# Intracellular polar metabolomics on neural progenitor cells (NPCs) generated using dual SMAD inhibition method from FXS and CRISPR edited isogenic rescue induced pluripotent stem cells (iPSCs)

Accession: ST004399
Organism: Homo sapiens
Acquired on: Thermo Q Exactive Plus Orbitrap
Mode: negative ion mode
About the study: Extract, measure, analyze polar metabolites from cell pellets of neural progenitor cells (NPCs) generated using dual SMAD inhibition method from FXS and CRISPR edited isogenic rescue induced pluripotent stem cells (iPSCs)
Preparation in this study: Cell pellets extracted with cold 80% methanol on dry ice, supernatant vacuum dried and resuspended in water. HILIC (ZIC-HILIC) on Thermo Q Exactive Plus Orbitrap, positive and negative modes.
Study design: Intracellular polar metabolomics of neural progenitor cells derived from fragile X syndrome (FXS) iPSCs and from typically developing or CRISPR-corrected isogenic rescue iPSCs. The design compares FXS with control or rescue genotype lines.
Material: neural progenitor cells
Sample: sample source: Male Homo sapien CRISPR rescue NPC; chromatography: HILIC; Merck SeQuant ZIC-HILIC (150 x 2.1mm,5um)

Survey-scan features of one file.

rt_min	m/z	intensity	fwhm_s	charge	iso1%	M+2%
8.16	75.007	1.2e6	28	-	-	-
8.17	319.027	2.3e6	18	-	-	-
8.18	94.979	2.6e7	6	-	-	-
8.18	108.011	1.5e6	11	-	-	-
8.18	165.018	1.3e6	14	1	9	-
8.18	313.113	1.3e6	16	1	11	2
8.18	96.976	9.4e5	8	-	-	-
8.21	145.061	1.2e8	13	1	6	1
8.21	127.050	1.3e7	11	1	5	2
8.21	115.002	2.6e6	18	1	5	-
8.21	218.066	2.4e6	11	1	10	-
8.21	173.008	1.3e6	13	-	-	-
8.21	129.037	1.2e6	21	-	-	-
8.21	83.024	1.1e6	6	-	-	-
8.21	146.058	1.0e6	10	-	-	-
8.23	175.024	3.3e7	10	1	7	1
8.23	540.054	3.7e6	12	1	17	4
8.23	125.023	3.6e6	8	-	-	-
8.23	662.103	3.0e6	11	1	26	6
8.23	124.039	2.7e6	21	-	-	-
8.23	113.023	2.4e6	4	-	-	-
8.23	121.040	2.2e6	10	1	8	-
8.23	87.007	1.6e6	33	-	-	-
8.23	142.998	1.6e6	13	-	-	-
8.23	118.040	9.3e5	16	-	-	-
8.26	109.039	2.8e6	18	1	6	-
8.26	145.051	2.4e6	7	-	-	-
8.26	132.056	2.1e6	17	-	-	-
8.26	82.028	1.3e6	18	-	-	-
8.26	148.050	1.3e6	7	-	-	-
8.26	91.029	1.1e6	16	-	-	-
8.26	122.035	1.1e6	7	-	-	-
8.26	136.050	9.8e5	7	-	-	-
8.28	161.045	1.5e7	10	-	-	-
8.28	113.023	1.8e6	4	-	-	-
8.28	466.124	1.7e6	10	1	18	3
8.31	487.178	6.4e6	10	1	20	4
8.33	131.045	6.5e6	11	1	4	-
8.33	195.050	5.4e6	13	1	7	-
8.33	125.023	3.5e6	20	-	-	-
8.33	113.034	1.2e6	13	-	-	-
8.33	129.031	1.1e6	6	-	-	-
8.35	106.040	7.4e6	6	1	6	3
8.35	107.035	5.7e6	26	1	4	-
8.35	113.023	2.2e6	9	-	-	-
8.35	341.109	3.4e6	13	1	14	-
8.35	473.163	1.5e6	8	1	18	4
8.37	377.086	1.2e6	10	1	13	32
8.40	161.045	1.8e7	9	-	-	-
8.40	172.957	6.4e6	10	-	-	-
8.40	99.044	1.0e6	13	-	-	-
8.40	232.924	1.1e6	9	-	-	-
8.42	188.056	8.6e6	13	1	8	1
8.42	154.946	2.5e6	10	-	-	-
8.44	129.031	9.9e5	9	-	-	-
8.47	133.013	2.3e6	33	-	-	-
8.49	104.034	1.7e6	6	-	-	-
8.49	95.979	1.4e6	6	-	-	-
8.49	157.051	9.2e5	24	-	-	-
8.52	94.979	2.7e7	18	-	-	-
8.52	178.017	1.5e6	11	-	-	-
8.52	306.077	7.9e7	11	1	11	5
8.54	272.089	1.6e6	13	1	11	-
8.56	114.018	1.3e6	7	-	-	-
8.59	76.969	8.1e6	20	-	-	-
8.59	130.050	3.7e6	6	-	-	-
8.59	135.049	2.1e6	31	-	-	-
8.61	94.979	3.2e7	23	-	-	-
8.61	152.001	2.5e6	13	-	-	-
8.61	95.979	1.7e6	34	-	-	-
8.61	143.034	1.2e6	18	-	-	-
8.61	75.007	1.1e6	7	-	-	-
8.63	104.034	3.9e6	11	1	3	-
8.63	96.976	1.1e6	7	-	-	-
8.63	129.031	1.0e6	13	-	-	-
8.66	146.045	1.7e8	11	1	6	1
8.66	128.034	4.6e7	13	1	6	-
8.66	102.055	2.0e7	8	1	5	-
8.66	76.969	7.5e6	8	-	-	-
8.66	131.034	2.9e6	13	-	-	-
8.66	115.002	2.1e6	10	-	-	-
8.66	132.029	1.4e6	6	-	-	-
8.66	78.958	1.3e6	4	-	-	-
8.66	214.048	1.1e6	10	-	-	-
8.68	174.040	1.5e8	14	1	7	-
8.68	130.050	1.1e7	13	-	-	-
8.68	88.039	5.4e6	11	-	-	-
8.68	74.023	5.1e6	13	-	-	-
8.68	114.018	3.5e6	10	1	4	-
8.73	106.040	3.8e6	4	-	-	-
8.73	156.029	1.7e6	7	-	-	-
8.73	176.044	1.4e6	13	-	-	-
8.78	96.968	9.8e6	14	-	-	-
8.78	78.958	6.9e6	7	-	-	-
8.78	244.059	3.3e6	13	1	7	-
8.78	133.013	2.8e6	10	-	-	-
8.78	124.039	2.3e6	7	-	-	-
8.78	101.023	2.3e6	40	-	-	-
8.78	117.018	2.1e6	10	-	-	-
8.78	129.031	1.0e6	6	-	-	-
